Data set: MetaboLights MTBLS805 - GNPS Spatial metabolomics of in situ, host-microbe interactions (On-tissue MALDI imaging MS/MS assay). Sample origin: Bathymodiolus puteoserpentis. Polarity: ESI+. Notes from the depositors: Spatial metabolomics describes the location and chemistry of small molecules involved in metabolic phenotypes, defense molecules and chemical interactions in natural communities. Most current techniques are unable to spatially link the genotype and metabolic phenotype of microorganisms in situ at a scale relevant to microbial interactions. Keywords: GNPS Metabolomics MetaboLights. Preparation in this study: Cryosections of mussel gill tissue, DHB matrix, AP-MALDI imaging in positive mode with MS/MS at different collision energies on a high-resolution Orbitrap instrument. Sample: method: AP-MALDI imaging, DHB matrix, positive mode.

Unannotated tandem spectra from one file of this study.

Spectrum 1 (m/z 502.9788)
# mass/charge	rel. int.
366.961	1.000
230.946	0.588
443.253	0.141
104.108	0.113
502.977	0.095
439.895	0.073
112.148	0.068
269.150	0.068
389.250	0.067
275.331	0.066
324.732	0.065
378.391	0.064
386.900	0.064
317.346	0.063
361.332	0.062
283.297	0.062
133.911	0.061
352.986	0.061
491.150	0.060
440.881	0.060
330.048	0.060
204.163	0.059
270.813	0.059
279.971	0.058
262.100	0.056
186.168	0.055
204.012	0.054
164.132	0.054

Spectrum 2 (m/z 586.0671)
# mass/charge	rel. int.
449.047	1.000
586.067	0.758
313.031	0.251
527.252	0.245
295.021	0.188
450.050	0.120
104.108	0.096
159.006	0.093
314.035	0.077
226.179	0.063
424.202	0.060
412.377	0.059
582.561	0.059
389.919	0.057
495.670	0.056
534.302	0.054
241.015	0.053
307.727	0.053
112.856	0.052
407.784	0.052
227.139	0.051
505.507	0.051
183.804	0.050
338.924	0.050
221.814	0.050
548.099	0.049
104.911	0.049
508.745	0.048

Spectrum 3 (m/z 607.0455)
# mass/charge	rel. int.
607.045	1.000
471.029	0.589
335.013	0.551
198.998	0.142
470.021	0.064
450.229	0.048
323.214	0.045
336.016	0.044
538.031	0.043
334.005	0.042
219.872	0.039
191.993	0.038
428.872	0.038
491.190	0.038
548.144	0.038
510.036	0.037
366.936	0.036
179.227	0.034
549.428	0.034
261.174	0.033
254.756	0.033
140.851	0.032
122.992	0.032
238.281	0.032
277.907	0.032
197.232	0.031
255.962	0.031
194.791	0.031

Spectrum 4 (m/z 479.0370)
# mass/charge	rel. int.
479.037	1.000
419.255	0.795
144.054	0.759
381.651	0.665
414.475	0.649
238.779	0.623
237.814	0.612
476.561	0.590
398.016	0.585
155.835	0.581
464.527	0.561
190.218	0.558
205.950	0.557
107.847	0.554
287.830	0.551
193.033	0.540
163.096	0.530
213.003	0.528
273.263	0.517
266.832	0.516
115.955	0.503
368.019	0.503
365.752	0.503
202.768	0.489

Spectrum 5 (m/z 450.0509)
# mass/charge	rel. int.
450.050	1.000
159.006	0.721
313.032	0.607
295.021	0.180
314.035	0.105
160.009	0.102
351.895	0.096
379.270	0.091
241.132	0.090
420.429	0.090
409.729	0.086
216.907	0.081
259.090	0.077
110.908	0.077
177.016	0.077
306.179	0.077
400.713	0.075
120.895	0.070
108.029	0.070
111.139	0.069
114.900	0.068
104.903	0.066
128.908	0.066
143.118	0.065
118.864	0.064
114.959	0.063

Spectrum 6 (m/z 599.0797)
# mass/charge	rel. int.
599.079	1.000
463.062	0.261
449.047	0.231
396.368	0.084
271.797	0.079
226.965	0.075
479.730	0.073
393.979	0.072
235.197	0.070
554.272	0.069
418.341	0.068
442.652	0.068
379.811	0.067
338.768	0.067
438.980	0.066
124.980	0.065
166.082	0.063
335.200	0.063
280.865	0.062
560.704	0.062
213.203	0.062
462.462	0.061
149.001	0.061
199.796	0.060
128.042	0.058
144.817	0.057
143.876	0.055
118.871	0.054

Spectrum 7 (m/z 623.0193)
# mass/charge	rel. int.
623.019	1.000
350.987	0.939
487.003	0.857
214.972	0.458
352.902	0.067
396.309	0.064
364.066	0.063
368.026	0.061
256.111	0.060
558.394	0.060
265.143	0.059
214.964	0.058
100.005	0.055
104.911	0.054
348.699	0.054
232.040	0.054
176.953	0.053
113.068	0.052
216.970	0.050
149.067	0.050
179.961	0.048

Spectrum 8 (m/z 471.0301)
# mass/charge	rel. int.
335.013	1.000
198.998	0.979
471.029	0.638
197.990	0.051
336.017	0.032
432.933	0.031
432.399	0.031
312.003	0.030
280.999	0.029
184.045	0.029
325.817	0.029
337.903	0.029
244.068	0.028
181.068	0.028
265.268	0.027
186.020	0.027
334.291	0.027
180.982	0.027
242.034	0.026
255.304	0.026
240.010	0.026
112.023	0.026
250.111	0.026
266.828	0.026
287.078	0.025
372.207	0.025
303.786	0.025
280.995	0.024

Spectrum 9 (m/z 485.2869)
# mass/charge	rel. int.
485.287	1.000
349.029	0.732
335.013	0.510
198.998	0.336
213.013	0.266
350.987	0.084
336.017	0.074
374.940	0.069
350.294	0.067
481.571	0.065
146.982	0.063
211.831	0.062
297.964	0.062
402.209	0.060
231.779	0.060
255.225	0.059
396.799	0.058
330.080	0.058
109.918	0.055
120.016	0.053
204.877	0.053
128.880	0.052
380.810	0.052
101.003	0.050

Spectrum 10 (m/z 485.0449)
# mass/charge	rel. int.
485.045	1.000
349.029	0.882
198.998	0.639
335.013	0.540
213.013	0.294
349.979	0.064
212.006	0.058
350.032	0.058
344.704	0.049
420.155	0.047
185.147	0.046
364.371	0.045
473.998	0.045
266.846	0.044
138.820	0.042
449.544	0.042
269.020	0.042
119.931	0.041
210.999	0.040
153.069	0.039
182.125	0.039
124.845	0.039
129.961	0.038
271.916	0.038
231.796	0.038
195.111	0.037
175.798	0.037
104.071	0.036

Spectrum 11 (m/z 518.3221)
# mass/charge	rel. int.
104.108	1.000
459.247	0.709
518.320	0.433
458.235	0.195
146.982	0.112
313.273	0.069
105.111	0.066
447.055	0.061
258.990	0.058
346.668	0.056
109.879	0.055
491.139	0.055
377.077	0.054
413.385	0.054
181.008	0.053
118.849	0.053
380.083	0.053
358.105	0.052
271.181	0.051
450.299	0.050
173.200	0.049
219.940	0.048
231.201	0.047
260.759	0.047
255.321	0.047
163.868	0.047
121.856	0.045
180.173	0.044

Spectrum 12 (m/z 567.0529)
# mass/charge	rel. int.
431.036	1.000
567.052	0.551
295.021	0.334
159.005	0.090
184.073	0.070
442.653	0.065
285.807	0.063
542.095	0.063
544.768	0.063
489.113	0.061
464.733	0.061
157.130	0.061
455.426	0.059
312.128	0.059
253.274	0.059
455.708	0.056
332.693	0.055
362.853	0.055
296.698	0.055
135.040	0.055
351.387	0.054
108.955	0.054
316.965	0.054
271.157	0.053
111.913	0.049
308.381	0.048
